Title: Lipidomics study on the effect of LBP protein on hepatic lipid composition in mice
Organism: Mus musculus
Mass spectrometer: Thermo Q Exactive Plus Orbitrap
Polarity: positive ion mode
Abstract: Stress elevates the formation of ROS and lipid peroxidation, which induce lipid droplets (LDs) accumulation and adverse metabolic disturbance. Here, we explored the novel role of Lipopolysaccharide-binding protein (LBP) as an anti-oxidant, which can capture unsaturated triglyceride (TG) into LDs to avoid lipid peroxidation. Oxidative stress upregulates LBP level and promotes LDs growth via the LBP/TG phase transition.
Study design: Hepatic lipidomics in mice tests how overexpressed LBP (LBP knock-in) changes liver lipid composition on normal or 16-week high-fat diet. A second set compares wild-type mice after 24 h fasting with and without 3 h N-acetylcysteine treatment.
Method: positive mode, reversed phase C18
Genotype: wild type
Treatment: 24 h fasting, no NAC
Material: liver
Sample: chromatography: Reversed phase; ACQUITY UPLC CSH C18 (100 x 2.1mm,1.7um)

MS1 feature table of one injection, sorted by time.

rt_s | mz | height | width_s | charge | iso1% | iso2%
790 | 748.6446 | 2.7e6 | 7 | 1 | 51 | 20
790 | 725.5688 | 1.4e6 | 5 | 1 | 58 | -
790 | 907.6996 | 6.8e5 | 7 | - | - | -
791 | 928.7589 | 2.2e6 | 19 | - | - | -
791 | 956.7884 | 1.8e6 | 15 | 1 | 60 | -
791 | 933.7134 | 1.4e6 | 9 | 1 | 48 | -
791 | 580.6021 | 9.0e5 | 5 | - | - | -
791 | 697.5731 | 8.3e5 | 5 | 1 | 51 | -
791 | 610.6133 | 6.1e5 | 5 | - | - | -
791 | 638.6076 | 6.0e5 | 5 | - | - | -
791 | 891.7013 | 5.6e5 | 7 | 1 | 50 | -
791 | 708.5122 | 5.3e5 | 9 | 1 | 44 | -
791 | 926.8151 | 5.2e5 | 7 | - | - | -
792 | 931.7762 | 7.9e5 | 24 | - | - | -
792 | 882.7158 | 5.3e5 | 7 | - | - | -
794 | 692.6184 | 4.2e6 | 5 | 1 | 46 | -
794 | 932.7876 | 7.9e5 | 8 | - | - | -
794 | 916.7933 | 7.0e5 | 22 | - | - | -
795 | 693.6883 | 1.2e7 | 6 | 1 | 52 | -
795 | 692.6660 | 8.3e6 | 9 | - | - | -
795 | 721.7174 | 7.9e6 | 6 | 1 | 58 | -
795 | 612.6080 | 7.8e6 | 6 | 1 | 41 | 10
795 | 686.5850 | 5.4e6 | 9 | 1 | 41 | 16
795 | 706.6811 | 4.5e6 | 9 | 1 | 43 | -
795 | 870.6934 | 3.8e6 | 7 | 1 | 44 | -
795 | 929.7613 | 1.7e6 | 18 | - | - | -
795 | 888.7630 | 1.5e6 | 9 | - | - | -
795 | 738.5970 | 9.6e5 | 6 | - | - | -
795 | 786.6360 | 6.3e5 | 6 | - | - | -
795 | 890.7769 | 6.3e5 | 5 | - | - | -
795 | 813.5473 | 5.8e5 | 16 | - | - | -
796 | 773.6530 | 1.3e6 | 9 | 1 | 51 | -
796 | 600.6082 | 1.3e6 | 6 | - | - | -
796 | 707.7036 | 1.1e6 | 6 | - | - | -
796 | 1335.2064 | 1.0e6 | 5 | - | - | -
796 | 1341.3062 | 1.0e6 | 5 | - | - | -
796 | 1206.7887 | 8.5e5 | 14 | - | - | -
796 | 828.6466 | 5.2e5 | 6 | - | - | -
797 | 654.6386 | 1.8e6 | 6 | 1 | 30 | -
797 | 337.2728 | 6.3e5 | 19 | - | - | -
797 | 906.8451 | 5.6e5 | 26 | - | - | -
798 | 264.2681 | 3.7e6 | 10 | 1 | 20 | -
798 | 301.2294 | 1.1e6 | 10 | - | - | -
798 | 758.6279 | 8.7e5 | 15 | - | - | -
798 | 1274.2453 | 6.2e5 | 5 | - | - | -
798 | 1205.7786 | 6.0e5 | 12 | - | - | -
798 | 928.8304 | 5.6e5 | 27 | - | - | -
798 | 978.7721 | 5.6e5 | 11 | - | - | -
800 | 586.5914 | 3.5e6 | 6 | 1 | 46 | -
800 | 660.5690 | 3.0e6 | 7 | 1 | 44 | -
800 | 680.6652 | 2.5e6 | 7 | 1 | 43 | -
800 | 282.2784 | 1.2e6 | 16 | - | - | -
800 | 952.7580 | 9.5e5 | 14 | - | - | -
800 | 980.7870 | 6.0e5 | 6 | - | - | -
800 | 1289.2751 | 5.9e5 | 5 | - | - | -
800 | 977.7658 | 5.5e5 | 7 | - | - | -
800 | 1102.8045 | 5.5e5 | 14 | - | - | -
801 | 667.6738 | 4.7e6 | 6 | 1 | 53 | 12
801 | 666.6505 | 4.5e6 | 7 | - | - | -
801 | 695.7010 | 4.3e6 | 6 | 1 | 50 | -
801 | 780.6694 | 1.6e6 | 5 | 1 | 67 | -
801 | 808.7000 | 1.5e6 | 5 | 1 | 38 | -
801 | 940.7940 | 1.1e6 | 13 | - | - | -
801 | 852.6465 | 9.4e5 | 6 | - | - | -
801 | 856.6996 | 7.7e5 | 10 | 1 | 76 | -
801 | 770.6280 | 6.3e5 | 6 | - | - | -
801 | 712.5819 | 5.7e5 | 6 | - | - | -
802 | 674.6448 | 1.4e6 | 6 | 1 | 44 | -
802 | 1456.2830 | 8.7e5 | 5 | 1 | 110 | -
803 | 834.6785 | 8.1e6 | 6 | 1 | 50 | 18
803 | 794.6852 | 6.2e6 | 6 | 1 | 51 | 17
803 | 829.7141 | 5.7e6 | 8 | 1 | 65 | 18
803 | 696.6280 | 1.3e6 | 6 | 1 | 59 | -
803 | 806.6853 | 8.9e5 | 6 | 1 | 56 | -
803 | 724.6603 | 6.8e5 | 6 | - | - | -
803 | 850.6527 | 6.2e5 | 8 | 1 | 62 | -
803 | 857.7525 | 5.9e5 | 5 | - | - | -
805 | 906.2576 | 9.2e6 | 6 | 1 | 86 | 73
805 | 818.7176 | 4.5e6 | 8 | 1 | 29 | -
805 | 933.2694 | 1.1e6 | 5 | - | - | -
805 | 936.2856 | 7.5e5 | 5 | - | - | -
806 | 839.6968 | 7.6e5 | 7 | 1 | 52 | -
807 | 626.5906 | 1.4e6 | 7 | 1 | 40 | -
807 | 941.7974 | 6.4e5 | 10 | - | - | -
810 | 885.6566 | 5.2e5 | 6 | - | - | -
811 | 880.7011 | 6.7e5 | 11 | 1 | 66 | -
813 | 713.5688 | 2.4e6 | 7 | 1 | 42 | -
813 | 736.6427 | 2.1e6 | 7 | 1 | 45 | -
813 | 851.6974 | 1.3e6 | 7 | 1 | 49 | -
813 | 808.6442 | 7.4e5 | 7 | 1 | 52 | -
813 | 848.7695 | 6.9e5 | 23 | 1 | 53 | -
813 | 633.5430 | 6.7e5 | 5 | - | - | -
813 | 933.7142 | 5.6e5 | 19 | - | - | -
814 | 708.6131 | 8.2e6 | 7 | 1 | 49 | 15
814 | 682.5975 | 2.6e6 | 5 | 1 | 42 | -
814 | 739.5843 | 1.4e6 | 7 | 1 | 48 | -
814 | 641.5113 | 1.4e6 | 9 | 1 | 42 | -
814 | 812.5433 | 1.4e6 | 12 | - | - | -
814 | 928.7582 | 1.1e6 | 12 | - | - | -
814 | 884.7322 | 1.0e6 | 9 | 1 | 78 | -
814 | 787.6038 | 8.2e5 | 46 | - | - | -
814 | 643.5265 | 8.2e5 | 11 | 1 | 49 | -
814 | 617.5114 | 7.9e5 | 7 | 1 | 40 | -
814 | 210.1332 | 7.6e5 | 8 | - | - | -
814 | 814.6872 | 7.4e5 | 11 | - | - | -
814 | 954.7713 | 7.3e5 | 16 | 1 | 69 | -
814 | 627.5350 | 6.1e5 | 12 | 1 | 52 | -
814 | 959.7303 | 6.1e5 | 8 | - | - | -
814 | 758.6277 | 5.5e5 | 12 | 1 | 56 | -
814 | 718.6336 | 5.5e5 | 4 | - | - | -
814 | 599.5034 | 5.2e5 | 23 | 1 | 57 | -
814 | 338.3406 | 5.2e5 | 13 | - | - | -
815 | 213.1634 | 1.2e7 | 8 | 1 | 18 | -
815 | 525.4658 | 7.8e6 | 7 | 1 | 43 | 10
815 | 201.1635 | 7.2e6 | 6 | 1 | 16 | -
815 | 734.6281 | 4.7e6 | 8 | 1 | 53 | -
815 | 227.1790 | 3.9e6 | 8 | 1 | 17 | -
815 | 793.6835 | 1.8e6 | 5 | 1 | 72 | -
815 | 214.1715 | 1.6e6 | 6 | - | - | -
815 | 270.2113 | 1.5e6 | 5 | - | - | -
815 | 615.4955 | 1.2e6 | 8 | 1 | 44 | -
815 | 391.2832 | 1.2e6 | 12 | - | - | -
815 | 726.6389 | 1.2e6 | 5 | - | - | -
815 | 660.5599 | 1.2e6 | 5 | - | - | -
815 | 523.4505 | 8.9e5 | 6 | - | - | -
815 | 524.4569 | 8.3e5 | 6 | - | - | -
815 | 200.1512 | 7.8e5 | 6 | - | - | -
815 | 241.1950 | 7.6e5 | 6 | - | - | -
815 | 654.6024 | 6.7e5 | 7 | - | - | -
815 | 392.2870 | 5.9e5 | 5 | - | - | -
815 | 215.1792 | 5.3e5 | 6 | - | - | -
815 | 577.5184 | 5.2e5 | 13 | - | - | -
817 | 639.4955 | 9.6e5 | 11 | 1 | 61 | -
817 | 740.5219 | 8.9e5 | 11 | 1 | 26 | -
817 | 575.5024 | 8.3e5 | 19 | - | - | -
817 | 856.7033 | 7.9e5 | 9 | - | - | -
817 | 879.7437 | 7.8e5 | 20 | - | - | -
817 | 548.5396 | 5.2e5 | 7 | - | - | -
818 | 672.6258 | 1.0e7 | 7 | 1 | 48 | 10
818 | 936.7651 | 1.9e6 | 10 | 1 | 66 | -
818 | 941.7179 | 1.4e6 | 9 | 1 | 65 | -
818 | 860.6751 | 1.1e6 | 12 | 1 | 42 | -
818 | 1028.7882 | 1.0e6 | 8 | 1 | 70 | -
818 | 751.7638 | 9.1e5 | 7 | 1 | 40 | -
818 | 804.6785 | 8.5e5 | 8 | 1 | 68 | -
818 | 952.7582 | 7.9e5 | 22 | 1 | 70 | -
818 | 705.5785 | 5.6e5 | 5 | - | - | -
818 | 1205.7780 | 5.4e5 | 13 | - | - | -
819 | 760.6440 | 6.1e6 | 7 | 1 | 50 | -
819 | 694.5975 | 2.0e6 | 5 | 1 | 37 | -
819 | 765.6040 | 1.7e6 | 5 | 1 | 58 | -
819 | 700.6232 | 1.2e6 | 5 | - | - | -
819 | 778.6537 | 5.9e5 | 8 | - | - | -
819 | 781.5730 | 5.3e5 | 7 | - | - | -
819 | 699.5525 | 5.3e5 | 4 | - | - | -
821 | 636.6289 | 9.5e6 | 5 | 1 | 40 | 9
821 | 658.6108 | 3.7e6 | 7 | 1 | 46 | -
821 | 618.6184 | 3.6e6 | 7 | - | - | -
821 | 910.7499 | 1.9e6 | 13 | 1 | 62 | -
821 | 915.7032 | 1.3e6 | 8 | 1 | 60 | -
821 | 722.6291 | 9.8e5 | 5 | - | - | -
821 | 738.7521 | 6.1e5 | 5 | - | - | -
821 | 908.7340 | 5.7e5 | 17 | - | - | -
822 | 624.6287 | 1.2e7 | 5 | 1 | 45 | 11
822 | 646.6111 | 3.5e6 | 5 | 1 | 41 | -
822 | 806.6858 | 1.6e6 | 12 | 1 | 49 | -
822 | 536.5761 | 6.5e5 | 8 | - | - | -
822 | 1030.7855 | 6.3e5 | 9 | 1 | 65 | -
822 | 720.6135 | 6.0e5 | 5 | 1 | 55 | -
822 | 878.7407 | 6.0e5 | 17 | - | - | -
822 | 880.7096 | 5.7e5 | 5 | 1 | 55 | -
822 | 1047.8111 | 5.5e5 | 7 | - | - | -
823 | 891.7032 | 1.3e6 | 11 | 1 | 51 | -
823 | 920.7337 | 6.9e5 | 5 | - | - | -
826 | 662.6446 | 9.1e6 | 5 | 1 | 46 | 11
826 | 684.6265 | 3.1e6 | 7 | 1 | 49 | -
826 | 644.6338 | 3.1e6 | 5 | 1 | 44 | -
826 | 835.6004 | 1.5e6 | 7 | 1 | 57 | -
826 | 763.7653 | 1.1e6 | 5 | 1 | 66 | -
826 | 819.6248 | 1.0e6 | 7 | - | - | -
827 | 784.6442 | 7.0e6 | 6 | 1 | 54 | -
827 | 668.6549 | 3.9e6 | 7 | 1 | 48 | 11
827 | 812.6777 | 3.7e6 | 6 | 1 | 67 | -
827 | 834.7168 | 1.1e6 | 12 | 1 | 51 | -
827 | 805.5749 | 7.6e5 | 4 | - | - | -
827 | 868.7431 | 6.5e5 | 7 | - | - | -
827 | 854.7255 | 6.3e5 | 8 | - | - | -
827 | 690.6365 | 6.2e5 | 6 | - | - | -
829 | 902.8157 | 2.1e6 | 12 | - | - | -
829 | 762.6590 | 1.1e6 | 10 | 1 | 42 | -
829 | 928.8317 | 9.0e5 | 18 | 1 | 54 | -
829 | 862.7455 | 8.4e5 | 22 | 1 | 69 | -
829 | 905.8338 | 8.0e5 | 15 | - | - | -
829 | 926.8162 | 7.3e5 | 52 | 1 | 78 | -
829 | 896.7693 | 7.1e5 | 23 | - | - | -
829 | 924.8002 | 6.9e5 | 11 | 1 | 61 | -
830 | 723.7333 | 9.6e6 | 7 | 1 | 47 | 13
830 | 1294.2311 | 7.5e6 | 6 | 1 | 98 | 44
830 | 680.6664 | 4.1e6 | 7 | - | - | -
830 | 709.7181 | 3.1e6 | 7 | 1 | 51 | -
830 | 1273.2524 | 2.5e6 | 4 | - | - | -
830 | 674.5847 | 2.5e6 | 7 | 1 | 43 | 14
830 | 694.6820 | 2.3e6 | 7 | 1 | 43 | -
830 | 810.6597 | 2.2e6 | 12 | - | - | -
830 | 681.6882 | 2.2e6 | 7 | 1 | 61 | 21
830 | 960.7623 | 1.5e6 | 7 | 1 | 72 | -
830 | 600.6082 | 1.1e6 | 7 | - | - | -
830 | 746.6295 | 8.0e5 | 6 | 1 | 48 | -
830 | 726.5984 | 7.7e5 | 6 | - | - | -
830 | 1176.8567 | 7.7e5 | 6 | 1 | 72 | -
830 | 765.5744 | 7.4e5 | 27 | 1 | 23 | -
830 | 264.2682 | 5.6e5 | 6 | - | - | -
830 | 980.7848 | 5.6e5 | 27 | 1 | 49 | -
831 | 904.7584 | 6.1e6 | 11 | 1 | 62 | -
831 | 932.7879 | 4.1e6 | 18 | 1 | 58 | 24
831 | 909.7143 | 3.6e6 | 19 | 1 | 49 | 18
831 | 925.6872 | 1.2e6 | 17 | 1 | 60 | 22
831 | 988.7936 | 7.5e5 | 7 | 1 | 79 | -
831 | 826.7130 | 7.3e5 | 6 | - | - | -
831 | 965.7185 | 6.7e5 | 7 | 1 | 52 | -
831 | 974.8359 | 5.5e5 | 10 | 1 | 69 | -
833 | 958.8011 | 1.5e6 | 18 | 1 | 77 | -
833 | 988.8529 | 6.9e5 | 16 | 1 | 83 | 27
833 | 957.7868 | 5.2e5 | 18 | - | - | -
834 | 935.7313 | 1.3e6 | 19 | 1 | 57 | -
834 | 867.7026 | 5.9e5 | 23 | - | - | -
834 | 951.7014 | 5.4e5 | 18 | - | - | -
836 | 841.6318 | 9.7e5 | 23 | 1 | 48 | -
837 | 724.6431 | 2.2e6 | 6 | 1 | 50 | -
837 | 846.6929 | 1.3e6 | 9 | 1 | 61 | -
837 | 701.5692 | 9.5e5 | 5 | 1 | 52 | -
837 | 641.5119 | 8.2e5 | 13 | 1 | 41 | -
837 | 615.4961 | 6.3e5 | 12 | - | - | -
837 | 639.4962 | 5.2e5 | 15 | - | - | -
838 | 482.9530 | 5.9e6 | 6 | 2 | 61 | -
838 | 696.6132 | 4.5e6 | 6 | 1 | 45 | 11
838 | 964.8986 | 2.2e6 | 6 | 1 | 65 | -
838 | 750.6598 | 1.9e6 | 6 | 1 | 47 | 19
838 | 891.7802 | 1.4e6 | 9 | 1 | 56 | 27
838 | 884.7321 | 1.1e6 | 9 | 1 | 65 | -
838 | 727.5841 | 1.1e6 | 6 | 1 | 51 | -
838 | 864.7622 | 1.0e6 | 10 | 1 | 53 | -
838 | 984.7659 | 9.1e5 | 6 | 1 | 74 | -
838 | 1283.1781 | 7.2e5 | 6 | 1 | 81 | 39
838 | 906.8457 | 6.5e5 | 50 | - | - | -
838 | 942.7228 | 6.1e5 | 19 | 1 | 95 | -
840 | 786.6594 | 1.2e7 | 6 | 1 | 58 | 20
840 | 1272.1262 | 1.0e7 | 6 | 1 | 89 | 35
840 | 607.5657 | 9.0e6 | 5 | 1 | 38 | 10
840 | 722.6288 | 5.6e6 | 6 | 1 | 48 | -
840 | 663.5321 | 5.2e6 | 6 | 1 | 39 | 11
840 | 836.6754 | 3.6e6 | 12 | 1 | 62 | -
840 | 930.7730 | 3.2e6 | 18 | 1 | 75 | -
840 | 791.6149 | 2.5e6 | 11 | 1 | 50 | 19
840 | 936.7681 | 2.4e6 | 6 | 1 | 68 | -
840 | 886.6909 | 1.5e6 | 8 | 1 | 56 | -
840 | 715.5450 | 1.5e6 | 6 | 1 | 49 | 20
840 | 938.7215 | 1.4e6 | 16 | - | - | -
840 | 906.7664 | 1.4e6 | 22 | 1 | 37 | -
840 | 934.7474 | 1.3e6 | 8 | - | - | -
840 | 652.6594 | 1.1e6 | 5 | 1 | 42 | -
840 | 879.7427 | 8.3e5 | 13 | - | - | -
840 | 872.7102 | 7.7e5 | 8 | 1 | 43 | -
840 | 1006.7845 | 6.4e5 | 6 | 1 | 56 | -
840 | 625.5767 | 5.6e5 | 5 | 1 | 48 | -
841 | 814.6904 | 3.9e6 | 9 | 1 | 79 | -
841 | 813.6801 | 3.3e6 | 24 | - | - | -
841 | 341.3043 | 2.8e6 | 6 | 1 | 21 | -
841 | 694.6339 | 1.3e6 | 7 | 1 | 46 | -
841 | 748.6443 | 1.1e6 | 6 | 1 | 50 | -
841 | 856.6978 | 6.2e5 | 8 | 1 | 64 | -
841 | 870.7573 | 5.5e5 | 12 | 1 | 84 | -
842 | 888.7626 | 4.2e6 | 13 | 1 | 55 | -
842 | 843.7305 | 2.4e6 | 7 | 1 | 57 | 20
842 | 853.7267 | 1.1e6 | 9 | 1 | 68 | -
842 | 960.7658 | 8.1e5 | 11 | - | - | -
842 | 699.5890 | 6.3e5 | 7 | - | - | -
842 | 798.6357 | 5.4e5 | 8 | 1 | 50 | -
843 | 893.7186 | 2.7e6 | 19 | 1 | 63 | -
843 | 832.7008 | 2.5e6 | 7 | 1 | 54 | -
843 | 860.7320 | 2.0e6 | 9 | 1 | 59 | -
843 | 917.7966 | 1.7e6 | 13 | - | - | -
843 | 912.7068 | 1.6e6 | 15 | 1 | 66 | -
843 | 988.7386 | 1.2e6 | 7 | 1 | 71 | 27
843 | 882.7157 | 7.6e5 | 6 | 1 | 67 | -
845 | 862.6910 | 5.5e6 | 11 | 1 | 62 | -
845 | 867.6465 | 2.4e6 | 7 | 1 | 57 | -
845 | 919.7331 | 1.4e6 | 24 | 1 | 51 | -
845 | 891.7203 | 1.3e6 | 6 | - | - | -
845 | 673.5739 | 9.1e5 | 9 | - | - | -
845 | 940.7333 | 8.7e5 | 14 | - | - | -
845 | 943.8117 | 8.5e5 | 24 | - | - | -
845 | 883.6208 | 7.8e5 | 8 | 1 | 52 | -
845 | 668.6186 | 7.5e5 | 11 | 1 | 44 | -
845 | 962.7223 | 5.6e5 | 6 | - | - | -
846 | 981.2780 | 5.3e6 | 6 | 1 | 87 | 51
846 | 980.2774 | 5.1e6 | 7 | - | - | -
846 | 1007.2886 | 2.1e6 | 7 | 1 | 101 | 92
846 | 1022.3046 | 1.2e6 | 4 | 1 | 99 | 71
846 | 1021.3044 | 1.1e6 | 7 | - | - | -
846 | 858.7154 | 9.1e5 | 8 | 1 | 61 | -
846 | 917.6613 | 5.8e5 | 11 | 1 | 73 | -
848 | 765.6038 | 9.8e5 | 7 | 1 | 64 | -
849 | 810.6598 | 5.0e6 | 8 | 1 | 61 | -
849 | 269.2259 | 4.5e6 | 8 | 1 | 24 | -
849 | 760.6439 | 3.1e6 | 25 | 1 | 50 | -
849 | 815.6156 | 2.2e6 | 8 | 1 | 58 | -
849 | 634.6496 | 2.1e6 | 6 | 1 | 43 | -
849 | 789.6783 | 9.4e5 | 25 | - | - | -
849 | 831.5893 | 8.2e5 | 7 | 1 | 72 | -
850 | 808.7015 | 7.6e5 | 7 | 1 | 60 | -
850 | 738.6183 | 7.3e5 | 6 | 1 | 70 | -
852 | 812.6751 | 5.0e6 | 13 | - | - | -
852 | 638.6446 | 3.0e6 | 6 | 1 | 51 | 10
852 | 840.7046 | 2.7e6 | 22 | 1 | 54 | 21
852 | 817.6307 | 2.1e6 | 13 | 1 | 49 | 17
852 | 608.6341 | 1.6e6 | 7 | 1 | 44 | -
852 | 660.6265 | 7.8e5 | 6 | - | - | -
852 | 720.6499 | 6.0e5 | 6 | 1 | 50 | -
853 | 828.6486 | 1.2e6 | 6 | 1 | 57 | -
853 | 833.6049 | 1.1e6 | 10 | - | - | -
853 | 892.7050 | 7.1e5 | 22 | - | - | -
855 | 940.7923 | 3.1e6 | 16 | 1 | 63 | -
855 | 917.7197 | 3.0e6 | 7 | 1 | 61 | -
855 | 676.6602 | 2.3e6 | 6 | 1 | 53 | 11
855 | 996.8579 | 1.2e6 | 8 | 1 | 67 | 25
855 | 698.6422 | 1.1e6 | 6 | - | - | -
855 | 933.6909 | 1.1e6 | 6 | 1 | 51 | 23
855 | 658.6489 | 8.8e5 | 6 | 1 | 38 | -
855 | 982.8453 | 7.2e5 | 8 | 1 | 63 | 24
855 | 953.7910 | 6.5e5 | 6 | - | - | -
856 | 912.7630 | 3.6e6 | 15 | 1 | 70 | -
857 | 911.7519 | 1.1e6 | 11 | - | - | -
860 | 813.6565 | 5.6e6 | 5 | - | - | -
860 | 694.6812 | 5.6e6 | 8 | - | - | -
860 | 695.7034 | 5.4e6 | 8 | 1 | 54 | 15
860 | 723.7329 | 5.2e6 | 6 | 1 | 52 | 13
860 | 614.6236 | 3.6e6 | 5 | 1 | 41 | -
860 | 708.6975 | 3.1e6 | 8 | 1 | 37 | -
860 | 688.6004 | 2.8e6 | 8 | 1 | 46 | -
860 | 1014.7537 | 2.5e6 | 6 | 1 | 92 | 33
860 | 264.2680 | 2.4e6 | 5 | - | - | -
860 | 740.6122 | 8.7e5 | 8 | - | - | -
860 | 968.8233 | 7.3e5 | 16 | 1 | 52 | -
860 | 861.7350 | 6.6e5 | 5 | - | - | -
860 | 1345.3358 | 5.3e5 | 5 | 1 | 83 | -
861 | 886.7481 | 3.7e6 | 8 | - | - | -
861 | 908.7309 | 1.7e6 | 15 | 1 | 61 | -
861 | 710.6296 | 1.3e6 | 8 | 1 | 47 | -
861 | 885.7354 | 7.0e5 | 8 | - | - | -
861 | 986.7796 | 6.4e5 | 15 | 1 | 79 | -
861 | 967.8116 | 6.2e5 | 18 | - | - | -
863 | 965.7390 | 3.0e6 | 13 | - | - | -
863 | 918.8065 | 2.3e6 | 10 | - | - | -
863 | 970.8408 | 1.3e6 | 9 | 1 | 71 | -
863 | 1391.2388 | 1.1e6 | 5 | 1 | 92 | -
863 | 909.6363 | 5.8e5 | 12 | - | - | -
864 | 736.6443 | 1.3e7 | 6 | 1 | 52 | 14
864 | 764.6744 | 6.8e6 | 7 | 1 | 51 | 16
864 | 741.5988 | 2.3e6 | 5 | 1 | 53 | -
864 | 820.7378 | 1.3e6 | 8 | 1 | 59 | -
864 | 893.6613 | 1.3e6 | 13 | 1 | 84 | -
864 | 806.7220 | 1.1e6 | 6 | 1 | 68 | -
864 | 757.5734 | 8.4e5 | 4 | - | - | -
865 | 938.7208 | 2.1e6 | 7 | 1 | 64 | -
865 | 958.7462 | 1.1e6 | 8 | 1 | 52 | -
865 | 944.8224 | 8.7e5 | 8 | 1 | 85 | -
865 | 792.7011 | 7.8e5 | 12 | 1 | 40 | -
865 | 935.6519 | 7.5e5 | 12 | 1 | 68 | -
867 | 767.6148 | 1.9e6 | 8 | 1 | 47 | 14
867 | 832.7377 | 5.3e5 | 5 | 1 | 78 | -
868 | 893.7357 | 3.3e6 | 5 | 1 | 37 | -
868 | 911.7275 | 2.3e6 | 11 | - | - | -
868 | 934.7995 | 2.1e6 | 8 | 1 | 57 | -
868 | 927.7022 | 8.6e5 | 6 | 1 | 65 | -
868 | 949.8045 | 7.4e5 | 6 | - | - | -
868 | 886.6414 | 6.4e5 | 5 | - | - | -
868 | 970.6981 | 6.2e5 | 9 | - | - | -
868 | 871.6676 | 6.0e5 | 7 | - | - | -
869 | 964.7361 | 4.2e6 | 13 | - | - | -
869 | 867.7250 | 3.3e6 | 9 | - | - | -
869 | 843.6450 | 2.7e6 | 11 | 1 | 57 | -
869 | 806.6865 | 1.5e6 | 6 | - | - | -
869 | 859.6192 | 9.1e5 | 8 | 1 | 47 | -
869 | 960.8172 | 7.2e5 | 5 | 1 | 65 | -
869 | 988.7919 | 5.7e5 | 17 | - | - | -
869 | 835.7194 | 5.2e5 | 5 | - | - | -
870 | 888.7047 | 1.2e7 | 13 | 1 | 63 | -
870 | 862.6909 | 6.9e6 | 7 | 1 | 59 | -
870 | 906.7739 | 5.0e6 | 13 | 1 | 62 | 25
870 | 793.6303 | 3.0e6 | 12 | - | - | -
870 | 932.7884 | 2.7e6 | 13 | 1 | 66 | -
870 | 964.7925 | 2.5e6 | 21 | 1 | 72 | -
870 | 786.6602 | 2.2e6 | 10 | - | - | -
870 | 836.6742 | 2.1e6 | 7 | 1 | 52 | -
870 | 960.7583 | 1.3e6 | 24 | - | - | -
870 | 760.6420 | 9.2e5 | 5 | - | - | -
870 | 774.6583 | 8.3e5 | 13 | - | - | -
870 | 881.7561 | 7.1e5 | 22 | - | - | -
870 | 367.3352 | 6.5e5 | 7 | - | - | -
